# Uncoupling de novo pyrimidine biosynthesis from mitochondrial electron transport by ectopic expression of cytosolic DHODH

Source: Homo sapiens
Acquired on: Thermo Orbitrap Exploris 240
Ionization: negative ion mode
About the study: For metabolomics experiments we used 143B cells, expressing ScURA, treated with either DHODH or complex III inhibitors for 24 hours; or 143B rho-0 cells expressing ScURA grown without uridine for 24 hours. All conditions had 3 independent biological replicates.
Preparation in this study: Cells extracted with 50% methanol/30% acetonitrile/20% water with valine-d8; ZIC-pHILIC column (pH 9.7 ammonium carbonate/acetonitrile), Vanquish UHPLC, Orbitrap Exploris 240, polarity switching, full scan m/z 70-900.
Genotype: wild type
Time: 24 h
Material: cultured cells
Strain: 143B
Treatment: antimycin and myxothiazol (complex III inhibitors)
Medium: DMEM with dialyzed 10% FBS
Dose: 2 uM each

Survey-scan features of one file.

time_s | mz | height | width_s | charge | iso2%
986 | 226.862 | 4.2e5 | 22 | - | -
986 | 96.009 | 1.5e5 | 7 | - | -
988 | 83.025 | 2.5e5 | 5 | - | -
988 | 74.994 | 1.3e5 | 5 | - | -
989 | 116.929 | 2.0e6 | 4 | - | -
989 | 100.986 | 1.3e6 | 4 | - | -
989 | 60.986 | 5.5e5 | 5 | - | -
990 | 60.987 | 4.8e5 | 9 | - | -
991 | 194.906 | 2.2e6 | 6 | - | -
991 | 162.960 | 1.1e6 | 6 | - | -
991 | 82.030 | 1.1e5 | 14 | - | -
991 | 256.918 | 1.7e5 | 15 | - | -
993 | 156.946 | 1.6e6 | 12 | - | -
995 | 78.959 | 4.2e5 | 7 | - | -
995 | 257.240 | 1.8e5 | 7 | - | -
996 | 570.848 | 7.1e5 | 36 | - | -
996 | 61.000 | 5.8e5 | 5 | - | -
996 | 60.981 | 2.0e5 | 16 | - | -
996 | 117.019 | 1.9e5 | 32 | - | -
996 | 61.007 | 1.7e5 | 15 | - | -
996 | 388.876 | 1.5e5 | 16 | - | -
997 | 586.823 | 1.7e5 | 7 | - | -
997 | 61.012 | 1.1e5 | 7 | - | -
998 | 60.987 | 5.5e5 | 12 | - | -
998 | 60.981 | 2.6e5 | 21 | - | -
998 | 388.867 | 2.3e5 | 17 | - | -
999 | 548.854 | 1.5e5 | 13 | - | -
999 | 71.014 | 1.1e5 | 6 | - | -
999 | 96.009 | 1.0e5 | 7 | - | -
1000 | 156.946 | 1.3e6 | 13 | - | -
1000 | 254.929 | 1.5e5 | 17 | - | -
1001 | 196.939 | 1.9e6 | 22 | - | -
1001 | 374.878 | 2.5e5 | 38 | - | -
1001 | 102.056 | 1.4e5 | 9 | - | -
1002 | 191.020 | 3.8e5 | 17 | - | -
1002 | 410.849 | 1.7e5 | 17 | - | -
1004 | 396.860 | 1.7e5 | 5 | - | -
1005 | 116.929 | 3.7e5 | 11 | - | -
1005 | 228.932 | 3.5e5 | 7 | - | -
1005 | 94.993 | 1.9e5 | 59 | - | -
